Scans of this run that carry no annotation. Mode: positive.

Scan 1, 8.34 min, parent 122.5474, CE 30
```text
56.966:41.24
61.008:5.04
70.013:37.74
79.019:100.00
82.015:2.20
88.024:30.37
100.025:2.01
```

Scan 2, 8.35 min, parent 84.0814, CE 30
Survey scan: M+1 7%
```text
50.001:47.22
52.755:50.83
55.166:57.08
56.138:48.95
69.649:70.07
70.797:54.98
71.953:100.00
```

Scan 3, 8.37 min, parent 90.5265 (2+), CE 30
```text
56.966:100.00
58.505:3.55
67.511:7.49
70.013:6.07
72.045:6.83
72.081:40.84
73.049:53.81
76.516:6.76
79.019:8.27
115.891:3.60
```

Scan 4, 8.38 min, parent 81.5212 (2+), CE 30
```text
50.730:5.75
56.966:33.45
60.883:6.48
60.943:6.52
63.007:33.32
65.994:100.00
78.507:7.69
79.055:51.58
103.962:6.27
116.756:7.16
```

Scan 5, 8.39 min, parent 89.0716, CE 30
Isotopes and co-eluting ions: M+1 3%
```text
72.045:100.00
89.072:6.67
```

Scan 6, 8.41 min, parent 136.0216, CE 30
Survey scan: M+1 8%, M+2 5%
```text
109.011:1.57
136.022:100.00
```

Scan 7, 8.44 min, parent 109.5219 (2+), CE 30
```text
65.993:9.11
71.941:12.35
74.998:24.07
77.501:30.96
77.999:10.08
86.506:100.00
87.005:50.29
112.967:73.73
113.964:31.32
131.975:8.95
```

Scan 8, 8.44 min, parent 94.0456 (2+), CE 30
```text
53.039:2.39
59.522:7.47
62.025:14.01
71.030:100.00
71.530:14.18
72.029:4.44
80.035:9.80
82.014:6.85
82.538:4.30
100.025:5.08
```

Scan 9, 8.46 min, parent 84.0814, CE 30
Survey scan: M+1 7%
```text
53.003:99.05
55.055:100.00
78.098:87.57
```

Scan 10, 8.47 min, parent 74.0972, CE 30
```text
56.050:1.14
70.057:0.98
74.097:100.00
```

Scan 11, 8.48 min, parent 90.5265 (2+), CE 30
```text
56.966:100.00
58.506:5.83
65.039:6.44
67.511:16.20
72.045:6.25
72.082:36.99
73.048:51.46
76.516:4.89
119.624:4.75
165.104:5.45
```

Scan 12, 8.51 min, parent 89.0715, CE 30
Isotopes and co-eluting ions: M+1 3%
```text
72.045:100.00
89.072:7.09
```

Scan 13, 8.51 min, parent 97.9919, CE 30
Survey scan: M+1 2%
```text
56.966:100.00
57.046:10.01
71.941:7.06
74.999:22.04
```

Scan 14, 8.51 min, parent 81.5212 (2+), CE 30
```text
56.966:12.81
63.007:44.82
64.015:8.38
65.994:100.00
79.055:39.97
88.307:6.47
89.437:6.64
```

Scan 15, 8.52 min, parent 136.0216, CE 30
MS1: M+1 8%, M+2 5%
```text
109.011:1.97
136.022:100.00
```

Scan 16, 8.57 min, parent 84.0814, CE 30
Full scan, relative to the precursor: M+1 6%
```text
55.055:75.10
56.917:64.26
59.965:64.40
84.082:100.00
```

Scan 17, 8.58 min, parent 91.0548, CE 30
```text
56.966:3.56
65.039:15.97
72.082:1.26
73.049:1.41
91.055:100.00
```

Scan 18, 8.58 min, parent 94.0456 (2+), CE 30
```text
58.999:2.57
59.522:8.11
62.025:15.45
71.030:100.00
71.530:15.59
72.029:2.67
80.035:13.42
82.014:5.12
82.538:3.26
100.025:4.99
```

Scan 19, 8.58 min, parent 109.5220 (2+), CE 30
```text
67.055:6.84
71.941:17.03
74.998:19.74
77.501:21.96
86.506:100.00
87.005:31.67
112.967:82.76
113.964:20.24
130.978:9.60
131.975:8.67
```

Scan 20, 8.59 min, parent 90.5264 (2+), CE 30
```text
56.966:28.61
65.039:100.00
72.082:13.14
73.049:19.02
```

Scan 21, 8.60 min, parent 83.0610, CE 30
```text
55.055:100.00
71.030:62.01
83.061:22.28
```

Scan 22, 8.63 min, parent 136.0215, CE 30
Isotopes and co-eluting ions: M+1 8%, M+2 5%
```text
109.011:1.50
136.022:100.00
```

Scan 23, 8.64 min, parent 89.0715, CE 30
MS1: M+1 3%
```text
72.045:100.00
89.072:6.88
```

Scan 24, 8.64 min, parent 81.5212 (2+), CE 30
```text
56.966:10.08
59.489:5.56
63.007:40.23
65.994:100.00
66.825:6.51
71.748:6.46
79.055:61.93
99.725:7.72
139.070:6.61
155.489:7.90
```

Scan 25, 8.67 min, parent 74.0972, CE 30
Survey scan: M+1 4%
```text
60.236:1.01
74.097:100.00
```

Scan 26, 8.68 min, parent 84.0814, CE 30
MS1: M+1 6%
```text
51.563:31.08
53.003:37.35
58.180:38.57
66.845:33.50
74.621:40.11
84.081:100.00
```

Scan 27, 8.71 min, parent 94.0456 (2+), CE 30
```text
53.039:3.50
59.522:8.12
62.025:12.40
71.030:100.00
71.530:11.60
72.029:4.98
80.035:8.87
82.014:4.47
82.538:4.85
100.025:4.58
```

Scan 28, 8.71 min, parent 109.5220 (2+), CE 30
```text
65.993:9.38
67.055:8.03
71.941:12.89
74.998:31.08
77.501:35.94
86.506:100.00
87.004:24.95
112.967:87.45
113.964:17.11
130.978:9.32
```

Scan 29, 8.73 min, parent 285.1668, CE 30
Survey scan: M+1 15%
```text
120.989:11.64
144.010:12.60
155.032:63.33
165.091:14.76
165.103:13.16
173.042:100.00
191.995:12.54
229.104:43.14
285.168:14.86
```

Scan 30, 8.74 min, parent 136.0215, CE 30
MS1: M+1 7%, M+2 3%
```text
109.011:1.74
136.022:100.00
```

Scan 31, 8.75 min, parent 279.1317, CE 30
```text
57.071:17.49
121.029:2.28
149.023:100.00
```

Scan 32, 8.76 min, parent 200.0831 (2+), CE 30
```text
54.597:31.27
57.071:53.37
74.098:34.52
92.616:32.76
92.621:100.00
165.094:38.96
165.145:43.60
182.952:32.50
228.500:36.50
316.508:34.89
```

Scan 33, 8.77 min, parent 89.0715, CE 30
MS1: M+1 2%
```text
72.045:100.00
89.072:7.48
```

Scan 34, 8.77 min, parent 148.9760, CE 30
```text
65.039:30.61
80.026:12.14
93.034:17.13
121.029:100.00
```

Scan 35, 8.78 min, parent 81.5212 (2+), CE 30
```text
63.007:20.08
65.994:100.00
67.111:9.98
79.055:37.56
92.620:9.57
95.275:9.66
95.642:9.57
102.772:9.40
153.344:9.87
156.697:10.19
```

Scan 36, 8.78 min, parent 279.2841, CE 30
```text
57.071:13.05
121.029:2.55
149.023:100.00
150.027:6.73
```

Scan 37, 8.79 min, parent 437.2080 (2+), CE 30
```text
149.023:36.43
186.008:86.77
195.013:100.00
195.515:17.81
222.992:32.93
235.066:30.76
253.075:33.76
279.054:39.38
297.065:36.21
437.211:23.21
```

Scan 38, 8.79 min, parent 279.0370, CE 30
```text
57.071:10.45
121.029:2.90
149.024:100.00
```

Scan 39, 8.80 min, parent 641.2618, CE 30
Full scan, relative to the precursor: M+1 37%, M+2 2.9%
```text
131.038:19.95
160.991:17.41
179.002:37.94
235.064:59.42
253.075:100.00
271.086:20.45
279.054:67.87
297.065:87.70
363.111:21.61
381.123:26.51
```

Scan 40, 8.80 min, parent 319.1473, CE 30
```text
56.966:16.15
57.071:100.00
131.038:18.44
165.076:11.54
179.002:10.63
186.008:48.49
195.014:17.60
235.064:11.85
253.075:18.55
297.066:14.15
```

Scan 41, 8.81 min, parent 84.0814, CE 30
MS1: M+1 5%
```text
51.145:76.03
51.180:72.51
55.553:76.37
57.389:91.50
58.024:100.00
60.158:77.34
78.103:80.91
84.082:93.02
```

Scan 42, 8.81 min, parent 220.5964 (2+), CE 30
```text
57.071:100.00
92.621:11.90
141.518:10.85
165.075:10.02
205.159:12.52
222.992:11.82
235.065:23.18
253.076:28.34
279.055:32.06
297.065:48.75
```

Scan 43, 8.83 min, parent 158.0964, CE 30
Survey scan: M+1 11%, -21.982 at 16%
```text
102.092:4.06
158.097:100.00
```

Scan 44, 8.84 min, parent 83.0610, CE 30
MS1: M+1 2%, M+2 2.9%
```text
55.055:88.96
71.030:52.29
83.061:100.00
```

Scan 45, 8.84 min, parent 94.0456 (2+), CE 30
```text
53.039:6.41
59.522:7.46
62.025:10.15
71.030:100.00
71.530:15.43
72.029:2.58
80.035:9.60
82.015:6.21
82.538:5.88
165.088:2.65
```

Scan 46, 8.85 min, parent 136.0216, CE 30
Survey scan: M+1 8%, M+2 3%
```text
109.011:0.78
136.022:100.00
```

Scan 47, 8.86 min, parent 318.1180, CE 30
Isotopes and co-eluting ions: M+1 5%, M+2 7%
```text
57.071:76.61
64.912:42.65
78.901:41.80
79.009:43.12
141.113:52.20
165.038:61.52
165.092:100.00
201.046:53.17
206.059:72.22
```

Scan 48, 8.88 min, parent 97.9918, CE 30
```text
56.966:100.00
56.978:13.24
57.045:24.97
74.998:15.80
```

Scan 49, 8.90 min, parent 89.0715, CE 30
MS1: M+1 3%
```text
72.045:100.00
89.072:7.22
```

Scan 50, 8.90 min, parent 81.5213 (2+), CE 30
```text
59.063:9.56
63.007:24.37
65.994:100.00
79.055:54.90
83.104:10.74
85.272:9.03
86.503:9.04
89.211:9.63
120.192:10.30
146.819:9.76
```

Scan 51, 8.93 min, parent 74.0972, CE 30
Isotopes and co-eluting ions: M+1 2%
```text
73.065:1.53
74.061:85.50
74.097:100.00
```

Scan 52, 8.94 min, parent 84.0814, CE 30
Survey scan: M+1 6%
```text
55.055:75.00
58.809:67.72
60.812:61.04
82.229:60.60
82.378:62.60
84.081:100.00
```

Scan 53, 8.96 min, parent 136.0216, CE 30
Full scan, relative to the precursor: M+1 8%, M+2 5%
```text
109.011:2.08
136.022:100.00
```

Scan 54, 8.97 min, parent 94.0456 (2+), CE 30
```text
53.039:2.13
59.522:6.95
62.025:9.44
71.030:100.00
71.530:10.41
72.029:2.14
80.035:11.30
82.015:4.85
82.538:2.76
100.025:5.25
```

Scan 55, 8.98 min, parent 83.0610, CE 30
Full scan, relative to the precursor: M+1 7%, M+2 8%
```text
55.055:100.00
64.040:15.81
71.030:21.33
72.087:14.77
83.061:93.02
```

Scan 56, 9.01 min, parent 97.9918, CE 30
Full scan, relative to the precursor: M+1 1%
```text
56.966:100.00
57.046:38.97
72.027:13.54
74.998:17.04
```

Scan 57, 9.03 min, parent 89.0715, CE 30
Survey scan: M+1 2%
```text
72.045:100.00
89.072:6.81
```

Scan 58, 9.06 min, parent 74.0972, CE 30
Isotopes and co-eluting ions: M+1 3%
```text
50.973:0.62
74.097:100.00
```

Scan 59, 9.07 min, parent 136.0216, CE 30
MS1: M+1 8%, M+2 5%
```text
109.011:2.17
136.022:100.00
```

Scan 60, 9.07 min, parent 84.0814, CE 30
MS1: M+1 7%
```text
53.003:38.43
84.081:100.00
```

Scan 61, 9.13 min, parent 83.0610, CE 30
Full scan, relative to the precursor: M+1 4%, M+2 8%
```text
51.959:18.52
55.055:96.73
57.934:21.30
83.061:100.00
```

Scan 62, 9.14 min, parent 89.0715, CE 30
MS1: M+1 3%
```text
72.045:100.00
89.072:7.45
```

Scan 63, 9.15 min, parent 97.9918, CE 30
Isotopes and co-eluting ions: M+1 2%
```text
55.044:16.38
56.963:16.22
56.966:100.00
57.046:33.85
```

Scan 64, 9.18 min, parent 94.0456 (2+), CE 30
```text
53.039:6.81
59.522:6.63
62.025:11.25
71.030:100.00
71.530:13.97
72.029:3.60
80.035:3.23
96.045:4.20
100.025:4.49
165.078:5.24
```

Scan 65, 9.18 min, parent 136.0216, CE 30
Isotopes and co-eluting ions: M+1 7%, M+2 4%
```text
109.011:1.75
136.022:100.00
```

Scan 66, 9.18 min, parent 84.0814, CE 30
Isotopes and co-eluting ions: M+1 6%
```text
55.055:53.81
72.890:52.78
84.081:100.00
```

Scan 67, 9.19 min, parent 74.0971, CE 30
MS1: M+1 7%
```text
74.061:72.61
74.097:100.00
```

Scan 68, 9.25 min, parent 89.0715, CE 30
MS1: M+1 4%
```text
72.045:100.00
89.072:8.29
```

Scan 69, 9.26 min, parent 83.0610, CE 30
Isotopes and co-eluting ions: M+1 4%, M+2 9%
```text
52.966:18.13
55.055:100.00
65.881:18.65
74.971:15.73
83.061:79.35
```

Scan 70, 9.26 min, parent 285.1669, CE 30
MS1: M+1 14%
```text
55.055:39.92
70.962:45.58
70.993:38.89
71.977:33.72
165.017:40.62
165.068:61.08
165.080:52.49
173.042:100.00
204.008:44.04
252.114:41.55
```

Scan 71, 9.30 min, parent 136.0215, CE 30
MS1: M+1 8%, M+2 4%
```text
109.011:1.87
136.022:100.00
```

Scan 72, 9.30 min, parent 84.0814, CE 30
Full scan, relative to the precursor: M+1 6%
```text
52.496:61.67
53.003:74.51
84.081:100.00
```

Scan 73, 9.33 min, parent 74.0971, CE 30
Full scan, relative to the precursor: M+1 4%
```text
74.061:61.28
74.097:100.00
```

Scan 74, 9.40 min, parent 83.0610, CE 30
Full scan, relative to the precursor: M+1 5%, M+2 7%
```text
55.055:100.00
83.061:66.85
```

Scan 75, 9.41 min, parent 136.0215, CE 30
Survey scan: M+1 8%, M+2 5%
```text
109.011:1.64
136.022:100.00
```

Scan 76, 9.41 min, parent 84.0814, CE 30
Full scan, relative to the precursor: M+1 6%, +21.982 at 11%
```text
52.865:47.44
53.094:41.09
53.498:45.92
64.181:53.17
74.709:52.44
76.402:56.05
84.082:100.00
```

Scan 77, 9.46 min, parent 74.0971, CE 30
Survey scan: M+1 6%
```text
73.066:0.91
74.061:50.98
74.097:100.00
```

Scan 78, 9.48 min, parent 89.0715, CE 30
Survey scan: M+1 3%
```text
72.045:100.00
89.072:6.51
```

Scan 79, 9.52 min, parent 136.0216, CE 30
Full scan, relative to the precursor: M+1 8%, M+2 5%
```text
109.011:1.57
136.022:100.00
```

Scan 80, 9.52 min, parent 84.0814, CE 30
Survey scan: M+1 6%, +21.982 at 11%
```text
53.003:100.00
61.709:89.94
64.261:77.73
```

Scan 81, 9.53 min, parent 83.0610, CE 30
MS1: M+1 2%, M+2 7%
```text
50.491:19.80
55.055:100.00
68.756:20.04
83.061:53.17
```

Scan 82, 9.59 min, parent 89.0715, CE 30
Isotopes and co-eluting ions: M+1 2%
```text
72.045:100.00
89.072:7.98
```

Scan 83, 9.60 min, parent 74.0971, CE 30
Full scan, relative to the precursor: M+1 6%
```text
57.010:0.81
63.043:0.72
74.097:100.00
```

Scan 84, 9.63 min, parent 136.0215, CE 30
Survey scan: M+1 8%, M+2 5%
```text
109.011:1.67
136.022:100.00
```

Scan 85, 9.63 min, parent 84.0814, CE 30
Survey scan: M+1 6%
```text
51.450:40.53
54.598:42.19
56.175:47.51
56.861:42.46
58.122:45.26
84.082:100.00
```

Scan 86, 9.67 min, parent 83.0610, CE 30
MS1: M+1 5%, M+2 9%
```text
55.055:100.00
70.841:21.48
74.273:21.53
78.166:21.89
83.061:97.56
```

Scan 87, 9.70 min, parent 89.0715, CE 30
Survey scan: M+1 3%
```text
72.045:100.00
89.072:7.71
```

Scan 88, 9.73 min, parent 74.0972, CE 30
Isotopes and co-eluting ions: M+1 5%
```text
74.061:51.07
74.097:100.00
```

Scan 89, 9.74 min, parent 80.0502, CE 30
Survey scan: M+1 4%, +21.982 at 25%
```text
53.039:1.76
61.011:1.91
63.999:7.15
80.050:100.00
```

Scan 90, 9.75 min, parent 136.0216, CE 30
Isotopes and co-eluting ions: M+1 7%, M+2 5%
```text
109.011:1.91
136.022:100.00
```

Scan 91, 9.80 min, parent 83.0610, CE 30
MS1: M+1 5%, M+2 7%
```text
54.915:16.97
55.055:54.69
60.025:19.18
83.061:100.00
```

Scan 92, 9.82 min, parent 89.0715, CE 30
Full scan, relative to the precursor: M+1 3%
```text
72.045:100.00
89.072:7.83
```

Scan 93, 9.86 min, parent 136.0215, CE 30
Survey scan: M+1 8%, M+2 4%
```text
109.011:1.58
136.022:100.00
```

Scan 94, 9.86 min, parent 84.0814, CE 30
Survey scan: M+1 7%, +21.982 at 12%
```text
74.402:52.05
84.081:100.00
```

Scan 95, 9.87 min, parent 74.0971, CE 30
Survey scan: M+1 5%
```text
73.894:0.69
74.061:44.73
74.097:100.00
```

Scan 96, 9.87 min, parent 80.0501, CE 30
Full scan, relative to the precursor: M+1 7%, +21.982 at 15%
```text
53.039:1.63
61.011:2.11
63.999:5.56
65.994:0.59
80.050:100.00
```

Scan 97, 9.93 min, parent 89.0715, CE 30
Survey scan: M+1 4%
```text
72.045:100.00
89.072:7.40
```

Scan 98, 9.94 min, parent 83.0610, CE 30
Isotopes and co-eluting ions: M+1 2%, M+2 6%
```text
55.055:100.00
55.078:16.22
83.061:43.99
```

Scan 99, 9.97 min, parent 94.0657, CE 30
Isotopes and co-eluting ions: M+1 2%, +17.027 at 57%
```text
53.039:3.88
67.055:1.18
71.030:1.45
94.066:100.00
```

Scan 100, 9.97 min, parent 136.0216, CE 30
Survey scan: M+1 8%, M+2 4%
```text
109.011:0.88
136.022:100.00
```

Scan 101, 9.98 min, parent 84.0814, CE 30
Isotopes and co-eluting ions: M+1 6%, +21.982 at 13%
```text
70.472:100.00
```

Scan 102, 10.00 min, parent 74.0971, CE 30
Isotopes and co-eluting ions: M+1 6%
```text
74.061:44.87
74.097:100.00
```

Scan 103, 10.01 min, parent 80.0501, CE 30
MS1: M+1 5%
```text
53.039:2.04
61.012:2.15
63.999:6.63
80.050:100.00
```

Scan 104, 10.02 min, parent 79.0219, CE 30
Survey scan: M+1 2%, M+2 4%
```text
61.011:29.49
62.019:6.43
62.991:3.79
63.999:90.04
79.022:100.00
```

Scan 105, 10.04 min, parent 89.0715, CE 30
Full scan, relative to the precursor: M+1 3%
```text
72.045:100.00
89.071:7.21
```

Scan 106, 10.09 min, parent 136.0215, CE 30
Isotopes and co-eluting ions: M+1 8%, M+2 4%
```text
109.011:0.77
136.022:100.00
```

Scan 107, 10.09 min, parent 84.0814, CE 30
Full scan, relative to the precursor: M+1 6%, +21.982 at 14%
```text
53.161:64.60
56.404:62.01
63.332:62.11
78.249:72.22
84.082:100.00
```

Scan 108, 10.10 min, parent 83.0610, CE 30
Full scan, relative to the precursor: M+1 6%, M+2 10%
```text
53.145:17.03
53.885:14.10
55.055:100.00
68.264:17.03
83.061:37.23
```

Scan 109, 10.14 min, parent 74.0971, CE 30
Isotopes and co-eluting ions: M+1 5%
```text
50.913:0.59
56.050:0.87
74.097:100.00
```

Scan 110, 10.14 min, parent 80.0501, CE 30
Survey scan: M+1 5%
```text
53.039:2.08
61.011:0.92
63.999:6.93
65.994:0.52
80.050:100.00
```

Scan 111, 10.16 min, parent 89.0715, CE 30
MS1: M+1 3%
```text
72.045:100.00
89.071:8.05
```

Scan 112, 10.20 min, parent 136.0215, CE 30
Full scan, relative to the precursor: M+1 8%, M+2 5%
```text
109.011:1.79
136.022:100.00
```

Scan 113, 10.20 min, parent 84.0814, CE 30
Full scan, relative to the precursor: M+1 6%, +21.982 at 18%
```text
55.004:45.56
57.716:38.23
81.377:48.85
84.081:100.00
```

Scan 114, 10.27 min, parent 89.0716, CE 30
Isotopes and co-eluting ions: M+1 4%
```text
72.045:100.00
89.072:7.97
```

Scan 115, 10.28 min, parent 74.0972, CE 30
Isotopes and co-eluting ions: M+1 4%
```text
54.026:0.70
66.180:1.01
67.957:0.96
71.879:0.79
74.097:100.00
```

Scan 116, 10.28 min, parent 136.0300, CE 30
```text
109.011:100.00
```

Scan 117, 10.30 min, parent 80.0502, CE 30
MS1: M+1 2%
```text
53.039:1.97
61.011:1.70
63.999:5.99
65.002:0.65
80.050:100.00
```

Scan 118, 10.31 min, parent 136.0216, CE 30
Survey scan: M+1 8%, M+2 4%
```text
109.011:1.88
136.022:100.00
```

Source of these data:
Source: Homo sapiens
Mass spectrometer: Thermo Q Exactive Orbitrap
Sample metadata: strain: 5637 bladder cancer cell line; time: 24 h; material: cultured cells; method: positive mode, reversed phase; sample source: T24 cells; treatment: Hypoxia plus glucose restriction
Study: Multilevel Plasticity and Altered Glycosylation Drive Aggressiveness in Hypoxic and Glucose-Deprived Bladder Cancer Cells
